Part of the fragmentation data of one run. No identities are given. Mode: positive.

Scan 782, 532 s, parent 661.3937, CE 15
184.888 -> 6
218.947 -> 7
243.306 -> 3
262.718 -> 6
268.835 -> 4
276.282 -> 4
310.238 -> 3
347.172 -> 4
379.311 -> 3
392.772 -> 6
409.922 -> 3
451.996 -> 4
460.964 -> 4
479.701 -> 3
483.803 -> 4
485.270 -> 3
511.221 -> 3
515.087 -> 5
516.854 -> 3
518.565 -> 3
523.169 -> 3
532.080 -> 4
533.283 -> 5
534.437 -> 4
543.850 -> 4
557.064 -> 4
585.649 -> 3
611.370 -> 3
619.350 -> 5
619.517 -> 6
629.009 -> 5
633.852 -> 4
637.544 -> 5
639.163 -> 5
647.974 -> 5
661.389 -> 100

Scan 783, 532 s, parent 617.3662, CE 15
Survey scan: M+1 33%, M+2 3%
113.988 -> 1
165.090 -> 1
216.923 -> 1
235.135 -> 1
258.143 -> 1
271.155 -> 1
285.183 -> 1
298.790 -> 2
311.832 -> 1
340.292 -> 3
345.191 -> 1
359.177 -> 2
375.241 -> 1
381.904 -> 1
384.814 -> 2
402.697 -> 2
407.661 -> 1
408.033 -> 1
413.052 -> 2
457.308 -> 1
461.475 -> 1
470.350 -> 2
475.172 -> 1
476.874 -> 1
480.842 -> 1
507.284 -> 2
508.117 -> 1
537.796 -> 1
543.835 -> 1
554.297 -> 1
560.565 -> 1
574.620 -> 1
577.760 -> 2
589.144 -> 1
597.331 -> 1
617.369 -> 100

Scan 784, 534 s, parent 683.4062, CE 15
118.972 -> 8
200.863 -> 6
267.121 -> 9
287.151 -> 15
303.150 -> 6
311.077 -> 6
323.167 -> 19
339.125 -> 7
356.952 -> 5
389.052 -> 5
399.245 -> 10
400.208 -> 6
405.725 -> 7
415.183 -> 6
430.089 -> 7
432.782 -> 5
439.234 -> 5
482.731 -> 8
482.740 -> 17
490.317 -> 7
496.898 -> 14
497.401 -> 12
523.271 -> 5
525.289 -> 13
547.020 -> 6
550.337 -> 9
557.164 -> 4
564.335 -> 5
565.137 -> 15
576.971 -> 9
597.322 -> 6
601.227 -> 5
608.676 -> 7
625.590 -> 6
678.447 -> 5
683.407 -> 100

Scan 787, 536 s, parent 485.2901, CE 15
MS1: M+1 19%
114.874 -> 3
175.094 -> 5
199.257 -> 4
209.140 -> 4
224.856 -> 4
245.054 -> 4
251.211 -> 3
255.109 -> 5
262.156 -> 5
283.983 -> 4
287.158 -> 3
311.293 -> 3
318.898 -> 3
319.181 -> 4
326.308 -> 3
327.987 -> 4
344.124 -> 3
347.171 -> 3
353.409 -> 3
367.152 -> 4
393.753 -> 4
396.204 -> 4
400.321 -> 4
400.451 -> 3
402.361 -> 3
412.921 -> 8
421.934 -> 4
428.362 -> 3
433.864 -> 3
441.077 -> 3
444.131 -> 4
456.241 -> 3
465.217 -> 4
469.470 -> 5
481.684 -> 3
485.290 -> 100

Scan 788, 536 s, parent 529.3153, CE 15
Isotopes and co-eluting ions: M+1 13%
122.039 -> 12
146.970 -> 8
150.136 -> 13
158.969 -> 9
184.885 -> 7
185.215 -> 6
255.975 -> 9
273.087 -> 9
285.896 -> 6
289.106 -> 5
297.282 -> 6
315.853 -> 5
345.019 -> 9
361.977 -> 10
376.198 -> 8
385.159 -> 5
396.459 -> 6
400.324 -> 5
407.143 -> 5
408.187 -> 5
409.333 -> 7
411.080 -> 6
411.876 -> 5
412.054 -> 7
412.417 -> 9
420.985 -> 8
424.772 -> 9
427.293 -> 5
429.903 -> 6
434.752 -> 5
449.703 -> 9
463.783 -> 9
487.493 -> 11
488.679 -> 13
523.270 -> 10
529.315 -> 100

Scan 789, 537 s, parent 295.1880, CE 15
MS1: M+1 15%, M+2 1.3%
156.041 -> 78
172.895 -> 59
177.162 -> 58
178.078 -> 52
191.848 -> 100
198.124 -> 56
229.180 -> 70
257.104 -> 89
258.087 -> 67
269.003 -> 56

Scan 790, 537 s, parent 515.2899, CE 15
126.064 -> 39
144.931 -> 18
164.921 -> 24
182.095 -> 19
185.132 -> 35
220.032 -> 16
242.849 -> 24
266.918 -> 36
303.110 -> 28
304.826 -> 22
323.735 -> 41
333.093 -> 18
335.026 -> 20
337.736 -> 26
350.238 -> 19
352.928 -> 23
361.038 -> 22
385.221 -> 100
397.184 -> 16
399.153 -> 23
412.859 -> 38
433.860 -> 17
437.254 -> 19
441.200 -> 23
464.104 -> 19
481.211 -> 22
500.197 -> 41
507.369 -> 32

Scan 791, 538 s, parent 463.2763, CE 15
132.069 -> 4
142.061 -> 8
177.161 -> 7
182.892 -> 4
185.923 -> 4
203.028 -> 5
227.206 -> 4
244.124 -> 6
257.143 -> 6
259.116 -> 5
266.863 -> 5
287.944 -> 5
292.295 -> 5
294.193 -> 6
308.056 -> 4
311.757 -> 5
317.161 -> 12
325.338 -> 8
329.235 -> 5
333.212 -> 5
337.021 -> 8
344.811 -> 4
351.890 -> 6
361.959 -> 4
368.941 -> 4
375.197 -> 13
400.477 -> 6
402.268 -> 6
408.042 -> 5
435.213 -> 4
463.276 -> 100

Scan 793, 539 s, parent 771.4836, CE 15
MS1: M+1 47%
167.002 -> 1
227.206 -> 1
397.146 -> 1
419.218 -> 1
439.213 -> 1
445.016 -> 1
459.320 -> 1
469.477 -> 1
486.260 -> 1
512.518 -> 1
560.458 -> 1
603.086 -> 1
685.377 -> 2
692.302 -> 1
709.232 -> 1
771.484 -> 100

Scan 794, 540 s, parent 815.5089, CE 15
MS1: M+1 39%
273.882 -> 1
273.906 -> 1
366.289 -> 1
378.767 -> 1
449.338 -> 2
479.244 -> 1
483.145 -> 1
491.290 -> 1
533.209 -> 1
551.356 -> 2
582.326 -> 1
587.964 -> 1
599.260 -> 1
599.683 -> 1
621.849 -> 2
640.418 -> 1
657.466 -> 1
672.440 -> 1
680.967 -> 1
692.521 -> 1
695.395 -> 1
696.259 -> 2
718.603 -> 1
729.388 -> 2
730.415 -> 1
740.948 -> 1
746.450 -> 1
749.635 -> 1
759.239 -> 1
763.873 -> 1
768.954 -> 1
774.852 -> 1
782.627 -> 2
789.195 -> 1
790.092 -> 1
815.510 -> 100

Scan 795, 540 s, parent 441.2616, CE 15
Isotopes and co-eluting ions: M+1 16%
110.975 -> 18
112.961 -> 15
127.039 -> 21
134.063 -> 11
140.065 -> 12
154.049 -> 14
184.889 -> 12
184.983 -> 16
186.030 -> 10
189.019 -> 18
203.125 -> 11
204.140 -> 14
209.130 -> 16
231.908 -> 26
239.067 -> 11
241.082 -> 19
251.071 -> 12
267.121 -> 16
271.047 -> 14
273.052 -> 11
299.275 -> 18
314.873 -> 11
327.010 -> 10
339.096 -> 14
342.187 -> 20
345.097 -> 10
346.784 -> 15
359.153 -> 19
397.752 -> 11
401.152 -> 20
401.252 -> 11
410.129 -> 11
414.393 -> 24
423.335 -> 11
428.135 -> 100
438.421 -> 36

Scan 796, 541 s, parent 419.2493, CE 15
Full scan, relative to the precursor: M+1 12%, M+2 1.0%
132.088 -> 62
155.029 -> 51
170.948 -> 53
171.060 -> 92
227.199 -> 97
234.049 -> 49
241.037 -> 54
268.126 -> 89
290.847 -> 76
321.198 -> 76
336.776 -> 76
339.360 -> 62
341.283 -> 76
360.121 -> 76
376.261 -> 100
379.231 -> 89
395.152 -> 81
404.811 -> 57

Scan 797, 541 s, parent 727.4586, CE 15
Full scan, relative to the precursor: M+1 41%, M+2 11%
155.068 -> 1
215.090 -> 1
257.141 -> 1
271.155 -> 1
287.145 -> 1
301.157 -> 1
375.200 -> 2
414.849 -> 1
419.206 -> 1
459.126 -> 1
463.255 -> 1
464.814 -> 1
467.275 -> 1
475.541 -> 1
502.825 -> 1
507.271 -> 1
526.293 -> 1
556.815 -> 1
603.329 -> 1
617.332 -> 1
641.337 -> 1
655.724 -> 1
656.371 -> 1
664.728 -> 1
688.880 -> 1
694.860 -> 1
723.402 -> 1
727.458 -> 100

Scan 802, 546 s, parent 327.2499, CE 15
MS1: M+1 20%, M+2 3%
112.992 -> 98
159.081 -> 48
171.060 -> 50
189.806 -> 31
200.862 -> 44
204.851 -> 31
207.127 -> 60
215.108 -> 41
220.171 -> 29
223.127 -> 54
227.086 -> 100
229.093 -> 85
240.303 -> 29
253.121 -> 38
256.107 -> 46
269.132 -> 56
327.249 -> 33

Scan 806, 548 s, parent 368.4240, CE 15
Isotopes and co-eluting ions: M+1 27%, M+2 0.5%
141.070 -> 2
156.096 -> 5
160.076 -> 3
182.077 -> 2
184.892 -> 4
184.957 -> 1
212.987 -> 2
214.774 -> 2
237.202 -> 2
250.016 -> 2
257.889 -> 2
266.147 -> 3
276.064 -> 3
283.260 -> 2
288.877 -> 3
309.156 -> 3
315.157 -> 2
324.323 -> 2
326.202 -> 2
327.143 -> 4
329.250 -> 2
331.217 -> 2
345.929 -> 2
350.125 -> 3
356.306 -> 2
368.427 -> 100

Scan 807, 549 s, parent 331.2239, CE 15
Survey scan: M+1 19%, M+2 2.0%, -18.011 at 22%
140.142 -> 59
183.100 -> 75
187.095 -> 51
193.097 -> 53
199.144 -> 57
218.079 -> 39
240.267 -> 53
261.221 -> 34
288.148 -> 90
291.232 -> 100
307.042 -> 57
325.012 -> 47

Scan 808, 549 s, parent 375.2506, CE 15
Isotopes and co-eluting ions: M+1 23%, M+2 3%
131.018 -> 8
184.889 -> 14
184.981 -> 9
218.058 -> 14
222.908 -> 6
241.254 -> 9
246.153 -> 13
249.109 -> 5
254.933 -> 5
264.104 -> 6
279.092 -> 5
302.190 -> 9
302.301 -> 6
311.126 -> 14
318.301 -> 5
343.017 -> 9
358.271 -> 8
370.900 -> 12
375.250 -> 100

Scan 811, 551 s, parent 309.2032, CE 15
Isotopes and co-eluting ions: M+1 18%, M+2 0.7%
112.964 -> 31
120.085 -> 24
120.999 -> 38
123.115 -> 19
131.831 -> 29
133.863 -> 21
139.984 -> 24
140.979 -> 26
155.819 -> 35
157.143 -> 22
183.190 -> 18
190.094 -> 22
195.183 -> 20
195.861 -> 22
202.819 -> 31
207.074 -> 22
218.060 -> 32
234.931 -> 24
237.218 -> 18
242.123 -> 48
247.066 -> 21
249.801 -> 19
250.140 -> 27
264.270 -> 26
273.101 -> 23
276.837 -> 27
282.088 -> 42
285.045 -> 19
294.894 -> 19
295.228 -> 18
296.160 -> 35
298.176 -> 43
301.899 -> 18
303.026 -> 18
304.869 -> 34
309.201 -> 100

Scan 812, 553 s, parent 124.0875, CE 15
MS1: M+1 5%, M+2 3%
110.085 -> 48
124.087 -> 100

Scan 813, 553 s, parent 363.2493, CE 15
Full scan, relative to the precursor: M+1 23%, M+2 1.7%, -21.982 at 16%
117.068 -> 100
122.094 -> 58
142.078 -> 27
145.102 -> 28
164.072 -> 30
195.021 -> 35
227.115 -> 35
256.093 -> 25
257.112 -> 52
271.243 -> 25
279.129 -> 32

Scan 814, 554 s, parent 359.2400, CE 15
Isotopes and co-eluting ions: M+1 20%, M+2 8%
101.060 -> 7
114.067 -> 15
119.088 -> 12
137.062 -> 10
182.927 -> 11
185.114 -> 7
190.119 -> 5
216.112 -> 8
226.948 -> 9
266.187 -> 11
269.302 -> 7
289.123 -> 7
302.107 -> 6
326.966 -> 8
342.293 -> 7
359.242 -> 100

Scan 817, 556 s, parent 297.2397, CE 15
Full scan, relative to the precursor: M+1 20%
101.873 -> 50
104.021 -> 38
119.977 -> 47
121.021 -> 43
123.046 -> 66
124.962 -> 49
125.045 -> 69
125.929 -> 49
133.869 -> 64
146.097 -> 44
148.120 -> 43
160.048 -> 44
161.848 -> 81
163.867 -> 37
169.098 -> 59
175.097 -> 37
180.206 -> 37
184.892 -> 37
196.884 -> 37
199.116 -> 38
203.867 -> 56
226.062 -> 40
242.134 -> 35
246.163 -> 35
248.934 -> 35
254.319 -> 44
256.877 -> 40
259.188 -> 49
262.271 -> 35
265.774 -> 35
267.179 -> 35
268.034 -> 43
273.296 -> 50
281.768 -> 66
286.174 -> 35
297.242 -> 100

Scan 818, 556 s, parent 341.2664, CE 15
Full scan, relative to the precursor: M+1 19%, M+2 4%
150.055 -> 5
154.059 -> 7
157.826 -> 8
182.140 -> 8
185.130 -> 3
187.123 -> 3
188.953 -> 4
190.050 -> 3
191.201 -> 3
195.073 -> 5
203.196 -> 4
205.082 -> 4
205.766 -> 3
218.839 -> 3
236.784 -> 4
254.162 -> 3
258.068 -> 3
262.104 -> 3
269.194 -> 4
273.828 -> 3
282.272 -> 3
285.817 -> 3
291.183 -> 5
294.283 -> 4
295.221 -> 4
297.166 -> 3
297.294 -> 3
303.075 -> 3
303.182 -> 4
310.844 -> 3
318.010 -> 6
320.240 -> 3
323.843 -> 4
325.218 -> 3
336.963 -> 3
341.267 -> 100

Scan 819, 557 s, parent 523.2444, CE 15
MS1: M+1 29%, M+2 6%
110.974 -> 35
125.055 -> 56
164.923 -> 35
184.076 -> 87
184.891 -> 54
185.070 -> 32
185.079 -> 28
195.017 -> 26
202.885 -> 100
230.080 -> 30
237.134 -> 61
264.044 -> 35
265.041 -> 26
280.820 -> 28
287.122 -> 37
302.001 -> 83
307.317 -> 31
328.961 -> 43
354.732 -> 39
363.253 -> 37
375.194 -> 31
379.874 -> 33
410.100 -> 61
434.339 -> 63
456.815 -> 26
461.902 -> 30
465.235 -> 69
480.194 -> 39
484.554 -> 33
495.396 -> 33
497.203 -> 56
517.812 -> 83
523.245 -> 74

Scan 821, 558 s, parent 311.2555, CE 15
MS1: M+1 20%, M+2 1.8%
108.047 -> 19
122.973 -> 31
138.171 -> 18
151.025 -> 14
172.088 -> 13
184.886 -> 16
186.127 -> 20
195.962 -> 14
207.071 -> 14
222.091 -> 20
228.130 -> 14
241.100 -> 18
253.945 -> 13
267.164 -> 15
268.266 -> 14
269.079 -> 17
271.144 -> 25
292.192 -> 18
311.256 -> 100

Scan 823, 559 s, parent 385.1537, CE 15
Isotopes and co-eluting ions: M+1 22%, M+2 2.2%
142.938 -> 54
145.890 -> 40
176.001 -> 40
185.231 -> 68
200.075 -> 40
221.089 -> 46
222.997 -> 52
229.838 -> 92
230.821 -> 48
232.052 -> 57
243.074 -> 46
250.982 -> 72
255.235 -> 89
260.071 -> 100
265.135 -> 43
277.722 -> 46
286.951 -> 58
290.350 -> 45
294.117 -> 43
302.163 -> 51
302.304 -> 52
305.187 -> 48
309.921 -> 43
331.945 -> 77
340.944 -> 80
345.717 -> 45
348.386 -> 66
351.231 -> 68
359.071 -> 45
366.888 -> 49
370.127 -> 46
370.203 -> 45
372.068 -> 48
373.958 -> 62
380.082 -> 46
381.862 -> 49

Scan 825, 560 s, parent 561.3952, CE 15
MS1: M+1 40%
103.055 -> 5
146.007 -> 3
176.000 -> 2
184.980 -> 3
213.149 -> 3
223.904 -> 3
224.881 -> 3
232.069 -> 3
240.000 -> 3
240.054 -> 3
256.831 -> 2
271.248 -> 2
277.946 -> 2
309.332 -> 3
319.780 -> 2
321.093 -> 2
322.846 -> 2
343.224 -> 3
344.043 -> 3
362.160 -> 3
366.823 -> 3
382.769 -> 3
386.422 -> 2
409.940 -> 3
410.449 -> 3
419.101 -> 5
422.398 -> 2
425.006 -> 3
467.421 -> 2
473.879 -> 3
482.063 -> 2
501.807 -> 3
511.671 -> 3
522.381 -> 4
532.418 -> 2
561.395 -> 100

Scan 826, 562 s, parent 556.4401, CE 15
147.918 -> 32
176.043 -> 24
184.889 -> 86
203.090 -> 83
216.836 -> 31
222.906 -> 24
225.239 -> 19
240.855 -> 16
256.850 -> 25
257.901 -> 16
268.853 -> 24
271.110 -> 38
283.093 -> 19
285.239 -> 17
344.833 -> 22
353.824 -> 24
355.151 -> 16
362.295 -> 23
364.781 -> 22
382.953 -> 20
419.183 -> 28
433.082 -> 20
435.786 -> 24
446.769 -> 24
454.208 -> 26
512.244 -> 27
514.787 -> 19
542.776 -> 100

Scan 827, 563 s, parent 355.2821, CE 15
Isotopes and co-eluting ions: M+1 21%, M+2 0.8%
119.085 -> 6
121.041 -> 7
137.879 -> 12
145.080 -> 6
169.087 -> 7
171.102 -> 13
184.889 -> 7
185.889 -> 9
186.909 -> 12
209.980 -> 6
232.106 -> 7
256.947 -> 11
267.140 -> 7
269.132 -> 8
270.874 -> 12
280.168 -> 9
286.965 -> 8
312.233 -> 9
313.171 -> 9
355.279 -> 100

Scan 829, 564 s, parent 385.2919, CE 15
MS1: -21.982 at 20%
102.063 -> 13
126.966 -> 11
129.987 -> 13
143.820 -> 11
184.890 -> 15
195.898 -> 13
203.055 -> 13
203.100 -> 14
206.053 -> 13
211.828 -> 11
219.207 -> 10
220.004 -> 12
243.202 -> 16
255.234 -> 10
257.976 -> 12
263.076 -> 13
266.241 -> 11
266.756 -> 10
268.753 -> 14
282.710 -> 13
292.284 -> 11
300.215 -> 13
307.840 -> 27
307.967 -> 10
310.118 -> 12
324.354 -> 11
324.925 -> 20
331.094 -> 18
332.901 -> 11
341.245 -> 10
343.230 -> 14
348.875 -> 13
349.429 -> 13
359.201 -> 13
371.355 -> 10
385.295 -> 100

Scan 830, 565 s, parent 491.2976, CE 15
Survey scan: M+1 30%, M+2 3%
113.057 -> 6
135.000 -> 11
165.011 -> 6
173.019 -> 9
182.894 -> 7
201.045 -> 6
202.857 -> 8
204.068 -> 8
242.856 -> 5
244.245 -> 6
287.127 -> 5
289.075 -> 8
297.774 -> 7
298.196 -> 5
302.198 -> 6
314.174 -> 8
318.248 -> 7
319.669 -> 9
320.823 -> 5
321.132 -> 6
331.304 -> 13
339.795 -> 5
345.926 -> 5
357.379 -> 14
375.238 -> 7
403.187 -> 12
404.143 -> 5
404.190 -> 6
414.319 -> 15
415.333 -> 6
456.227 -> 7
465.119 -> 6
468.074 -> 5
468.330 -> 6
479.530 -> 6
491.297 -> 100

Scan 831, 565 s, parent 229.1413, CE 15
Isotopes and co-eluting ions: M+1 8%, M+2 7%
114.986 -> 27
115.052 -> 33
127.028 -> 39
132.083 -> 29
141.054 -> 23
145.088 -> 100
147.984 -> 32
148.089 -> 32
159.105 -> 39
161.118 -> 39
173.104 -> 26
179.081 -> 24
198.043 -> 29
212.067 -> 88
213.113 -> 34
217.157 -> 24
229.145 -> 23

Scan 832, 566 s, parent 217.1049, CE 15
118.068 -> 30
120.059 -> 49
129.002 -> 26
132.083 -> 30
134.072 -> 47
135.926 -> 42
137.044 -> 64
147.091 -> 77
149.083 -> 34
149.196 -> 47
154.078 -> 59
173.105 -> 36
175.016 -> 45
176.070 -> 36
176.078 -> 39
217.102 -> 100

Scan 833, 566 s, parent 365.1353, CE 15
138.964 -> 45
143.088 -> 55
150.977 -> 53
169.075 -> 22
170.943 -> 32
184.889 -> 71
186.906 -> 22
199.168 -> 19
203.090 -> 100
215.124 -> 26
216.834 -> 19
238.089 -> 19
243.034 -> 58
258.085 -> 21
316.910 -> 23
327.965 -> 25
346.198 -> 21
350.115 -> 26
365.135 -> 92

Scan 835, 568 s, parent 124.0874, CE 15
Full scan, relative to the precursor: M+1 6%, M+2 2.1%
100.011 -> 100
100.970 -> 54
103.072 -> 49
106.056 -> 62
107.094 -> 85
109.949 -> 36
112.042 -> 82
113.020 -> 46
113.848 -> 54
115.965 -> 38
121.025 -> 38
124.087 -> 38

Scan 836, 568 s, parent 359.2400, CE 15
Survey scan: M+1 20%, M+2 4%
103.885 -> 2
109.150 -> 5
120.002 -> 3
185.889 -> 2
190.029 -> 3
194.902 -> 5
205.146 -> 5
206.264 -> 5
224.029 -> 3
244.187 -> 3
258.071 -> 3
261.107 -> 3
275.143 -> 4
290.762 -> 6
293.077 -> 3
315.151 -> 5
324.257 -> 3
325.982 -> 3
326.105 -> 7
345.299 -> 2
355.406 -> 2
359.240 -> 100

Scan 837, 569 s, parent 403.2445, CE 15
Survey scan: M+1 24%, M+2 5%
105.069 -> 23
108.009 -> 13
128.955 -> 12
148.101 -> 12
154.079 -> 10
155.086 -> 59
184.895 -> 13
185.136 -> 21
200.863 -> 62
200.879 -> 34
219.988 -> 20
223.007 -> 13
239.118 -> 12
253.181 -> 13
254.140 -> 18
266.175 -> 31
277.329 -> 17
279.941 -> 10
283.263 -> 42
284.267 -> 51
295.120 -> 9
298.867 -> 9
322.140 -> 15
337.121 -> 12
340.273 -> 11
349.137 -> 11
349.183 -> 24
363.232 -> 9
385.201 -> 17
403.246 -> 100

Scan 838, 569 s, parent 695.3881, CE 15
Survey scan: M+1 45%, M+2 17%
105.907 -> 18
133.066 -> 33
231.192 -> 20
249.946 -> 25
267.100 -> 18
288.797 -> 18
288.909 -> 16
291.144 -> 23
310.280 -> 26
311.285 -> 34
311.294 -> 30
320.767 -> 17
373.232 -> 21
382.008 -> 24
393.089 -> 17
406.186 -> 18
418.043 -> 15
420.804 -> 15
443.104 -> 33
460.149 -> 17
470.119 -> 21
488.977 -> 18
544.838 -> 52
581.236 -> 100
581.251 -> 71
582.245 -> 24
582.257 -> 19
591.258 -> 33
637.302 -> 79
638.303 -> 26
638.318 -> 30
663.199 -> 24
677.424 -> 17
680.158 -> 50
681.406 -> 25
695.384 -> 58

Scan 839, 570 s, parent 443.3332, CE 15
106.952 -> 20
131.008 -> 14
154.048 -> 13
158.070 -> 24
184.889 -> 13
185.083 -> 16
194.091 -> 20
233.125 -> 16
241.084 -> 14
246.879 -> 12
253.087 -> 15
261.126 -> 16
268.033 -> 18
269.075 -> 20
270.065 -> 20
275.095 -> 12
280.073 -> 20
284.852 -> 14
303.076 -> 21
309.939 -> 15
311.292 -> 30
312.023 -> 13
312.294 -> 18
317.208 -> 18
321.073 -> 17
321.081 -> 17
334.047 -> 20
339.086 -> 14
364.244 -> 12
366.169 -> 25
386.190 -> 20
406.331 -> 12
407.779 -> 17
428.145 -> 33
443.330 -> 72
443.339 -> 100

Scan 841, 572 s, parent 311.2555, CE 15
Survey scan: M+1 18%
106.949 -> 4
119.098 -> 5
125.995 -> 8
132.111 -> 4
136.930 -> 5
137.931 -> 4
140.051 -> 4
140.064 -> 7
145.027 -> 4
158.073 -> 4
158.915 -> 5
166.049 -> 5
175.039 -> 4
178.066 -> 5
181.129 -> 6
181.176 -> 9
189.819 -> 7
197.870 -> 6
200.064 -> 4
217.778 -> 6
221.199 -> 7
223.147 -> 5
226.040 -> 4
245.086 -> 8
248.946 -> 6
251.736 -> 4
254.214 -> 7
259.870 -> 4
268.257 -> 5
269.958 -> 6
278.799 -> 6
290.132 -> 4
290.970 -> 7
304.163 -> 5
309.730 -> 6
311.256 -> 100

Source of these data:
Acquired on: Waters SYNAPT G2-S
